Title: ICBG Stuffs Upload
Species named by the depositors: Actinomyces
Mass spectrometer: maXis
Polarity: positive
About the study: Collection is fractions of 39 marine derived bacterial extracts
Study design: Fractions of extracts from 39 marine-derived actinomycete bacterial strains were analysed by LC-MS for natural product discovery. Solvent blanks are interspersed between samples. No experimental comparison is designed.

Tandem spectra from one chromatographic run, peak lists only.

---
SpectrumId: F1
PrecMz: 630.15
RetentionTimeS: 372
peak_mz: [109.10,116.08,137.74,151.08,160.11,180.10,199.08,267.15,320.84,377.25,393.90,426.77,441.25,501.32,527.36,594.34,610.36,617.38,619.78,619.95,626.94,630.13]
int: [43,44,56,42,51,55,42,53,54,51,48,44,48,47,49,45,44,56,46,55,44,100]

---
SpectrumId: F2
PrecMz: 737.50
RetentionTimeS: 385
peak_mz: [160.11,178.10,200.12,217.08,264.17,298.18,315.15,322.20,325.03,389.21,390.83,403.56,419.74,440.81,453.26,562.67,598.76,602.99,649.39,697.91,718.71,737.50]
int: [21,28,31,20,21,28,28,35,29,29,21,22,22,22,22,22,27,23,26,20,24,100]

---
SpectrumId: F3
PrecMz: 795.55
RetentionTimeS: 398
peak_mz: [107.97,153.75,243.17,317.11,371.22,407.13,407.22,481.78,496.88,506.82,561.79,587.74,597.21,600.76,602.73,624.70,649.68,687.02,732.93,739.93,795.56,795.64]
int: [25,25,20,24,22,20,26,31,21,28,34,21,28,18,19,31,20,18,17,17,100,17]

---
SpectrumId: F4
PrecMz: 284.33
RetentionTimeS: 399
peak_mz: [91.16,114.18,156.97,180.13,183.10,200.97,215.04,223.90,240.92,241.07,249.61,270.75,284.34]
int: [14,20,22,47,36,27,22,30,21,7,35,10,100]

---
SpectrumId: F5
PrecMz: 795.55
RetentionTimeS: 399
peak_mz: [114.09,124.08,248.97,334.86,363.22,413.25,439.27,443.17,454.82,483.79,498.80,504.94,508.21,510.05,559.29,579.33,643.91,651.74,670.71,768.10,793.03,795.55]
int: [22,31,17,29,22,20,32,18,20,25,16,32,27,17,26,17,17,21,19,17,18,100]

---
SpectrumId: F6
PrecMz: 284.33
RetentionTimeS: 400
peak_mz: [53.31,107.10,110.98,118.96,125.03,131.10,165.00,180.00,192.20,197.95,201.13,206.88,210.89,223.49,251.90,252.96,253.93,268.89,269.30,269.93,284.33,284.36]
int: [15,21,16,17,23,20,23,22,22,20,20,17,21,18,30,18,21,26,18,23,100,20]

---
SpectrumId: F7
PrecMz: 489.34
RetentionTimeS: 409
peak_mz: [175.04,215.08,215.90,220.94,240.92,289.18,319.19,325.30,327.30,350.87,351.13,353.75,385.06,410.87,419.20,426.80,462.84,487.10,487.21,487.38,489.34,489.42]
int: [29,34,34,26,38,25,26,25,41,24,23,26,33,33,43,25,43,29,26,36,100,29]

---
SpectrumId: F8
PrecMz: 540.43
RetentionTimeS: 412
peak_mz: [51.27,87.66,96.63,102.09,103.10,122.90,123.11,133.11,151.15,170.19,189.11,217.12,244.93,283.26,284.26,284.30,285.27,339.66,340.32,341.32,502.83,511.81]
int: [12,15,10,40,11,12,27,11,11,12,13,10,13,100,16,12,10,10,56,28,11,11]

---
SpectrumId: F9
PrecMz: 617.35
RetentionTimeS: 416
peak_mz: [74.22,102.14,114.09,121.06,132.59,235.14,253.66,297.13,355.23,376.99,389.18,411.58,471.89,487.19,494.77,506.28,524.34,564.26,608.88,614.76,617.34,617.35]
int: [38,35,41,33,44,50,47,44,33,45,40,53,47,33,42,36,39,40,46,40,65,100]

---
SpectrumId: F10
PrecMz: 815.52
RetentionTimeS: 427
peak_mz: [85.72,133.08,139.78,188.07,243.12,289.13,312.22,336.86,352.19,374.87,391.22,412.24,438.53,484.30,489.27,496.63,613.27,734.89,808.78,813.01,815.51,815.66]
int: [20,29,20,26,21,21,28,20,27,21,23,21,24,21,23,25,26,22,28,31,100,25]

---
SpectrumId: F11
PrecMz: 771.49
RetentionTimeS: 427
peak_mz: [117.09,158.96,169.08,191.10,226.95,227.51,304.93,305.20,334.88,390.28,416.32,502.80,518.82,528.18,572.37,608.04,689.97,702.75,754.13,768.51,769.97,771.48]
int: [18,18,17,16,25,15,14,23,19,18,20,15,14,24,14,19,17,15,16,15,15,100]

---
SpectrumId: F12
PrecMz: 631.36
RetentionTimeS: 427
peak_mz: [114.09,158.97,203.05,220.94,253.66,263.13,289.11,305.83,307.11,418.40,451.29,470.32,480.28,499.29,538.65,545.82,575.72,611.39,628.41,629.38,631.37,631.47]
int: [20,29,19,17,22,20,19,17,16,16,20,17,21,17,17,19,19,18,41,16,100,17]
